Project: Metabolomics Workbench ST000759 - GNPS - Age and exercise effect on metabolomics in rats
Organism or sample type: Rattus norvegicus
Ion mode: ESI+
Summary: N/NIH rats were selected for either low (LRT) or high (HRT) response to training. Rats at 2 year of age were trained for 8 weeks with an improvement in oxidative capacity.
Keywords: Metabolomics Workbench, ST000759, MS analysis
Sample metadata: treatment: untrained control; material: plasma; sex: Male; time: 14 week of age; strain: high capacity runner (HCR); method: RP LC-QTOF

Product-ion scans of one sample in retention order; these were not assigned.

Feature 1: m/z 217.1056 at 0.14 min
mz,intensity
54.986,11
55.054,4
98.972,100
111.039,7
113.946,4
118.082,5
139.000,7
155.061,8
156.965,6
157.011,54
157.044,6
158.004,15
175.982,6
200.132,4

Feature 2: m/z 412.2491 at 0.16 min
mz,intensity
83.087,6
88.113,13
100.113,73
102.130,3
292.044,3
307.933,3
325.217,4
325.291,13
351.982,4
354.199,3
370.180,4
395.295,3
395.389,4
412.248,100

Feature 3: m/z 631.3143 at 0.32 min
mz,intensity
155.069,16
173.080,20
217.107,34
299.139,9
345.151,13
389.183,13
433.204,24
477.225,11
561.254,10
605.276,9
613.222,7
613.794,7
622.805,9
631.316,100

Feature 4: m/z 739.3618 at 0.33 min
mz,intensity
155.070,7
173.080,6
217.105,10
389.180,5
433.208,13
473.788,4
473.948,3
477.237,5
649.305,11
693.338,7
722.350,3
730.852,5
730.935,6
739.360,100

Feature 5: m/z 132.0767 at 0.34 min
mz,intensity
57.055,4
68.048,9
69.068,7
86.060,18
86.095,76
87.053,4
90.053,100
114.064,10

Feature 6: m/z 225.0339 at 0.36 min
mz,intensity
82.946,26
98.919,3
104.953,24
104.992,100
112.896,56
116.992,9
135.006,14
150.976,5
164.946,19
164.970,16
164.986,8
165.017,42
165.095,5
225.035,25

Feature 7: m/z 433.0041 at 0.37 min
mz,intensity
104.993,24
112.896,47
136.940,22
138.938,13
186.995,63
234.918,16
236.915,23
268.831,24
268.998,100
276.902,17
292.875,30
332.898,7
334.893,25
433.005,53

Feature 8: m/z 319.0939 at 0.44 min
mz,intensity
94.930,7
136.940,16
138.938,32
160.901,3
176.875,2
176.933,2
207.016,1
218.943,6
220.941,15
236.914,8
258.978,1
259.010,1
274.908,11
319.095,100

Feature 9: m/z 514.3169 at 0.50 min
mz,intensity
83.087,3
100.113,19
119.086,9
135.080,2
281.137,2
415.212,17
454.245,1
512.680,1
514.317,100

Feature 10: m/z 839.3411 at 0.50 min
mz,intensity
425.137,45
453.167,100
839.341,12

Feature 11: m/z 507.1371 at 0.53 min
mz,intensity
409.162,5
425.134,100
447.126,4
447.242,3

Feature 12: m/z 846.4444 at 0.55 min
mz,intensity
119.086,14
135.080,5
281.138,10
295.118,3
397.200,3
415.210,100
432.237,46
846.440,19

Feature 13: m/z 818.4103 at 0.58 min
mz,intensity
119.086,12
135.081,3
281.140,6
387.181,26
404.207,17
415.212,100
432.239,53
818.410,35

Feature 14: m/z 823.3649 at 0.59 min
mz,intensity
409.162,27
437.194,100
823.365,33

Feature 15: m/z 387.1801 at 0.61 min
mz,intensity
93.071,4
105.071,100
121.065,14
147.066,4
175.016,23
231.078,6
267.122,8
275.071,8
331.129,71

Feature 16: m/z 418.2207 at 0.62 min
mz,intensity
88.116,3
119.087,41
120.090,43
121.091,11
122.096,2
135.081,7
136.083,4
137.087,3
281.133,3
298.138,2
383.226,3
401.201,12
401.349,3
418.220,100

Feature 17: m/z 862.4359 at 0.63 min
mz,intensity
119.087,9
135.082,6
279.124,7
281.143,7
297.133,20
413.195,16
415.210,100
431.205,35
432.235,57
448.192,26
448.228,16
453.171,15
454.164,8
862.440,57

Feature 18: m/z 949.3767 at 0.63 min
mz,intensity
437.194,3
453.168,100
475.151,5
535.166,35
867.365,4
889.353,9
949.370,31

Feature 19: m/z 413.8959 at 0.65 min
mz,intensity
88.112,44
100.109,23
119.089,23
129.059,12
133.065,100
134.070,6
208.955,7
341.196,19
396.929,41
397.201,51
397.217,31

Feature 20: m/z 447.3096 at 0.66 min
mz,intensity
119.087,2
147.118,3
159.116,2
161.132,6
173.133,2
255.211,22
273.222,50
331.129,6
387.193,9
401.304,3
411.286,2
429.296,6
430.227,5
447.310,100

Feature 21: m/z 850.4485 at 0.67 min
mz,intensity
119.085,19
415.214,37
416.217,76
417.217,98
418.224,79
419.228,36
432.229,11
433.242,45
434.243,53
435.249,38
436.246,17
437.197,16
438.195,10
850.453,100

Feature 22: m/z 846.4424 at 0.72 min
mz,intensity
119.086,12
135.081,4
281.139,8
415.211,100
432.238,37
846.442,16

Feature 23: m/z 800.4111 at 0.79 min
mz,intensity
119.087,11
281.141,5
313.119,15
369.183,62
386.208,28
415.212,100
432.239,26
800.413,31

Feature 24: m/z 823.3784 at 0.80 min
mz,intensity
409.170,34
437.193,100
438.197,3
453.166,11
454.172,7
455.168,16
823.376,58

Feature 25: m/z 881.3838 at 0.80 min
mz,intensity
453.168,17
467.184,100
881.380,22

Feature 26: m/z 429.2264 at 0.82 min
mz,intensity
83.052,7
98.986,17
119.086,36
133.103,22
135.081,4
149.095,4
175.011,4
208.952,19
227.052,5
257.059,13
313.122,73
318.924,30
369.182,80
429.229,100

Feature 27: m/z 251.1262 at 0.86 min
mz,intensity
105.071,15
121.026,4
133.065,100
149.025,31
177.054,10
233.085,4
251.126,36

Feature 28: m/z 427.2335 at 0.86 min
mz,intensity
59.062,27
89.059,1
119.087,2
159.075,2
262.981,4
284.174,2
322.979,1
323.037,1
344.984,7
345.155,2
356.271,2
367.144,1
410.317,7
427.236,100

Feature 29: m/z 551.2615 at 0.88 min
mz,intensity
136.947,7
266.110,3
357.046,6
417.048,6
438.201,7
453.170,95
469.191,6
491.121,47
509.082,5
551.267,100

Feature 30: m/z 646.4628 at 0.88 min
mz,intensity
133.081,14
177.112,11
215.204,8
230.249,100
231.250,87
232.257,29
415.203,12
503.306,19
505.238,13
564.295,16
564.312,29
586.280,9
629.445,34
629.476,14

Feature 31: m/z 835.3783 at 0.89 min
mz,intensity
420.184,5
421.142,4
421.200,76
437.194,100
453.171,5
753.479,3

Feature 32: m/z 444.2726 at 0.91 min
mz,intensity
59.063,31
102.128,42
119.085,65
133.062,15
147.114,12
251.132,13
279.120,8
287.064,11
343.125,44
383.949,11
399.199,74
399.233,8
427.216,100
427.302,13

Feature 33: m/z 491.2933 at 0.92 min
mz,intensity
59.063,15
100.116,2
104.106,2
146.981,1
185.080,2
348.183,2
371.234,2
408.202,1
409.183,1
431.161,1
431.218,2
432.224,13
474.348,2
491.296,100

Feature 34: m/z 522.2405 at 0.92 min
mz,intensity
260.993,4
337.025,13
393.086,43
449.151,100
505.220,16
522.244,28

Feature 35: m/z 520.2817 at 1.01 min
mz,intensity
88.113,10
125.002,3
184.073,52
217.101,7
438.382,4
447.174,8
502.325,4
503.235,100
520.279,27

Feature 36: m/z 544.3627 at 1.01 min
mz,intensity
88.113,51
104.107,4
125.000,5
184.073,100
185.077,6
186.080,4
457.277,3
457.293,3
526.326,17

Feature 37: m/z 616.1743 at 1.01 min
mz,intensity
89.062,1
133.084,1
177.115,1
274.274,1
317.177,2
341.177,1
459.283,3
498.155,2
556.262,2
557.170,12
599.436,2
599.460,1
614.220,1
616.176,100

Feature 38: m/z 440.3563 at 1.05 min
mz,intensity
88.112,6
89.062,9
102.130,5
119.084,5
133.065,6
133.086,9
177.109,7
180.982,6
198.990,5
283.174,28
289.148,8
423.238,5
423.328,55
440.360,100

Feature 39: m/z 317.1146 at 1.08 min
mz,intensity
98.976,1
170.163,1
196.917,3
196.954,3
196.998,2
236.249,2
246.238,4
256.965,11
257.000,2
264.238,3
282.249,14
299.237,2
300.265,7
317.114,100

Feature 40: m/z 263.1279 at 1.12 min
mz,intensity
83.000,42
95.049,7
101.009,59
104.993,20
107.087,7
133.069,10
143.020,19
143.056,100
189.089,7
203.033,6
203.075,31
203.112,71
245.231,10
263.124,78

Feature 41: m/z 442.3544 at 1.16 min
mz,intensity
85.028,4
100.116,3
119.087,8
133.065,4
135.080,3
145.045,3
199.105,3
207.101,8
263.128,20
389.319,3
397.203,82
442.351,100

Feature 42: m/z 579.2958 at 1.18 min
mz,intensity
184.074,17
185.075,3
301.143,14
503.334,4
520.341,12
521.342,100
579.295,7

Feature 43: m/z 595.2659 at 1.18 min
mz,intensity
184.073,3
299.259,6
317.115,100
457.348,10
479.219,10
494.326,28
496.350,10
521.336,8
535.165,8
542.320,15
566.326,19
595.266,93

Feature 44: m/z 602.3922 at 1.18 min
mz,intensity
184.073,15
526.327,6
544.339,100
602.393,13

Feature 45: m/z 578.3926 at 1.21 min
mz,intensity
184.073,15
502.328,6
520.339,100
578.392,15

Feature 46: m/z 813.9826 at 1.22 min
mz,intensity
483.251,22
507.241,18
520.346,4
542.321,100
566.327,56
813.984,46

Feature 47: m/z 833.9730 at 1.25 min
mz,intensity
104.108,12
499.217,23
507.253,41
520.345,8
523.213,10
523.229,8
542.320,61
558.299,100
566.305,12
566.335,28
582.280,41
582.299,81
606.298,16
833.968,94

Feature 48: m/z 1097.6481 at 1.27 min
mz,intensity
483.248,2
507.247,6
520.338,6
542.325,11
558.289,2
566.321,26
582.293,3
590.323,4
1039.676,55
1061.643,5
1085.659,48
1097.658,100

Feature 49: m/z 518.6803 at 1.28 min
mz,intensity
86.094,7
88.113,14
104.109,12
146.981,11
184.069,24
313.273,30
361.214,11
455.186,9
459.223,12
459.251,100
476.316,6
483.341,27
500.296,7
500.319,10

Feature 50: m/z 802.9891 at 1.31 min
mz,intensity
104.108,6
184.073,8
483.249,20
484.253,4
502.326,7
507.249,9
520.340,58
542.323,100
543.324,11
544.337,30
566.324,46
802.993,68

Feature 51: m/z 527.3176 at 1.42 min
mz,intensity
104.107,7
184.072,11
219.174,4
240.101,2
313.278,3
337.275,2
431.186,2
455.192,4
468.278,14
478.318,2
497.786,3
502.325,4
510.324,6
527.320,100

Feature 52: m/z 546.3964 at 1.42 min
mz,intensity
104.108,13
125.000,4
184.073,100
528.345,32
529.374,7

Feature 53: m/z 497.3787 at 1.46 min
mz,intensity
86.098,3
104.108,9
125.000,6
184.074,100
185.077,36
314.278,3
479.334,29

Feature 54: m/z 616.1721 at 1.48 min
mz,intensity
104.108,1
203.009,1
262.080,1
453.176,1
459.247,3
475.222,2
498.153,1
513.189,7
518.320,7
534.296,14
556.273,2
557.162,10
614.239,1
616.177,100

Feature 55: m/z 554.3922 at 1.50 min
mz,intensity
184.073,15
478.329,8
496.340,100
554.394,14

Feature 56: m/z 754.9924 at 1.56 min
mz,intensity
104.107,4
184.072,9
459.248,25
478.327,8
496.339,83
518.322,100
599.426,3
754.992,52

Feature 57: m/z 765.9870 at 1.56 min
mz,intensity
459.250,22
518.323,100
765.988,29

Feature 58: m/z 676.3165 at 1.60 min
mz,intensity
262.081,4
513.191,27
616.178,71
616.289,100
676.311,10

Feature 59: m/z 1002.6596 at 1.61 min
mz,intensity
478.330,1
496.341,8
518.321,4
754.994,1
991.672,27
1002.658,100

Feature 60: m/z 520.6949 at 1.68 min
mz,intensity
86.097,5
104.108,24
124.999,7
146.982,5
184.073,100
459.246,9
460.254,11
461.254,59
485.264,5
496.341,18
497.335,7
502.332,35
503.243,19
518.315,10

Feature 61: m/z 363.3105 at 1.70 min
mz,intensity
59.059,6
84.078,15
89.055,4
89.062,10
133.089,43
195.124,100
203.102,10
242.950,18
242.984,18
251.045,11
285.175,54
345.275,22
363.307,64

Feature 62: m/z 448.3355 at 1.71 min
mz,intensity
88.114,10
89.062,13
133.084,11
177.109,10
328.218,9
328.231,8
340.212,44
348.721,39
365.202,11
389.268,44
431.211,17
431.261,8
439.829,14
448.338,100

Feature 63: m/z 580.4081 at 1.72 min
mz,intensity
184.073,11
504.346,7
522.357,100
580.410,14

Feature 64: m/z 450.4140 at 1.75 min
mz,intensity
59.061,2
88.113,63
147.088,3
217.109,2
278.294,2
390.233,5
397.312,2
433.160,25
450.416,100

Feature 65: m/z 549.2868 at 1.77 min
mz,intensity
59.063,44
86.098,5
104.105,11
125.000,8
184.073,100
185.078,29
339.295,10
489.235,12
489.261,4
490.244,48
504.343,32
531.360,29
532.196,13
547.547,10

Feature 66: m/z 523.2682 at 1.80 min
mz,intensity
86.097,4
104.108,22
105.111,5
125.000,5
184.074,100
185.077,28
340.292,5
446.276,3
505.349,56
523.265,3

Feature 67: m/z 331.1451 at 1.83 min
mz,intensity
98.986,3
205.102,8
220.125,68
223.150,5
235.148,100
313.135,8
314.148,4
331.148,17

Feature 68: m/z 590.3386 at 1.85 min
mz,intensity
100.112,5
183.040,7
229.002,21
379.107,5
435.169,100
473.263,7
491.234,23
532.336,14
590.336,80

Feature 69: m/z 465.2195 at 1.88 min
mz,intensity
119.087,8
167.063,5
197.072,11
213.051,9
220.123,32
223.143,8
225.066,6
235.148,100
237.166,20
259.013,14
281.111,15
313.129,9
331.147,57
465.216,27

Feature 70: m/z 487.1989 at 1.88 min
mz,intensity
219.055,15
353.131,3
367.134,1
427.213,2
428.302,2
485.663,2
487.199,100

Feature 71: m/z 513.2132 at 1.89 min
mz,intensity
184.073,7
185.076,4
186.078,4
393.183,3
457.153,100
495.356,9
513.215,37

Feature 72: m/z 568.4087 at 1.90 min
mz,intensity
184.073,13
492.346,7
510.357,100
568.410,13

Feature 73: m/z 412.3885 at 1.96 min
mz,intensity
59.063,39
83.088,4
88.116,6
100.112,24
196.139,3
377.329,2
412.389,100

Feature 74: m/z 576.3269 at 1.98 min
mz,intensity
88.114,19
119.086,10
133.066,2
243.099,1
263.130,3
307.123,2
397.202,3
411.178,2
433.155,1
520.341,2
531.273,26
576.327,100

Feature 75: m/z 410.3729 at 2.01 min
mz,intensity
59.063,27
102.128,1
149.025,1
165.087,2
179.110,1
352.317,3
375.331,1
393.218,9
393.274,2
410.376,100

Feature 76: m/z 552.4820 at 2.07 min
mz,intensity
88.114,17
119.086,6
120.089,5
132.137,3
237.164,3
296.188,3
378.102,3
455.137,82
492.234,3
511.199,100
535.287,42
552.485,64

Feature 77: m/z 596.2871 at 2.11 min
mz,intensity
88.113,27
497.269,2
497.288,3
534.280,2
535.190,2
536.185,3
536.280,3
536.304,2
537.296,3
560.469,3
561.483,6
579.169,4
579.244,2
596.291,100

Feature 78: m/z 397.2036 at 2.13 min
mz,intensity
119.085,52
133.062,4
135.081,4
157.101,2
175.009,2
231.070,3
263.129,18
279.220,4
287.138,4
295.192,3
296.196,4
352.320,5
380.330,5
397.202,100

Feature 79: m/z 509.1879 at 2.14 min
mz,intensity
104.108,3
147.115,2
223.050,4
279.113,3
321.039,3
323.035,3
379.092,6
380.100,11
397.064,5
435.161,5
436.159,8
453.125,18
492.225,21
509.186,100

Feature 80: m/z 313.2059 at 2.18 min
mz,intensity
91.055,36
149.022,38
205.085,12
295.194,100

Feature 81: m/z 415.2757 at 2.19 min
mz,intensity
295.195,100
355.215,16
355.249,7
415.282,24

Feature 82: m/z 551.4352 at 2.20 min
mz,intensity
119.086,15
120.089,9
184.073,6
295.194,100
413.173,3
491.220,5
491.286,3
506.365,4
534.283,92
551.434,85

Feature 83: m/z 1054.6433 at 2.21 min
mz,intensity
184.073,6
524.372,100
1054.637,18

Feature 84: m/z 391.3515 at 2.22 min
mz,intensity
59.062,6
149.024,100
167.033,12
279.160,8
391.354,13

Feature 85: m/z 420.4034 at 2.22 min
mz,intensity
88.112,100
149.026,5
171.140,6
266.998,9
297.013,6
299.192,4
300.198,8
313.003,7
325.044,23
355.085,10
371.105,5
385.353,4
403.152,9
420.407,71

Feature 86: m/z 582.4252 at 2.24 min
mz,intensity
184.074,19
506.361,7
524.371,100
582.425,14

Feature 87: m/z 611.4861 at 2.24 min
mz,intensity
184.073,12
295.195,9
506.364,5
524.372,100
551.436,11
611.478,5

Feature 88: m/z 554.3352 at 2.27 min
mz,intensity
104.108,9
147.020,6
184.074,6
321.029,25
377.093,73
433.155,32
481.135,9
487.281,10
496.341,41
503.251,4
536.335,6
537.194,100
546.354,30
554.336,97

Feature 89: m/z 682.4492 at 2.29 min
mz,intensity
104.108,4
506.296,4
554.336,36
562.317,7
622.340,100
682.456,15

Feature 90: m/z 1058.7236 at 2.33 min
mz,intensity
524.371,6
546.353,3
797.038,1
1047.738,25
1058.722,100

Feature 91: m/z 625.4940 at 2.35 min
mz,intensity
184.073,8
506.362,5
524.371,100
525.373,6
526.375,5
625.493,12
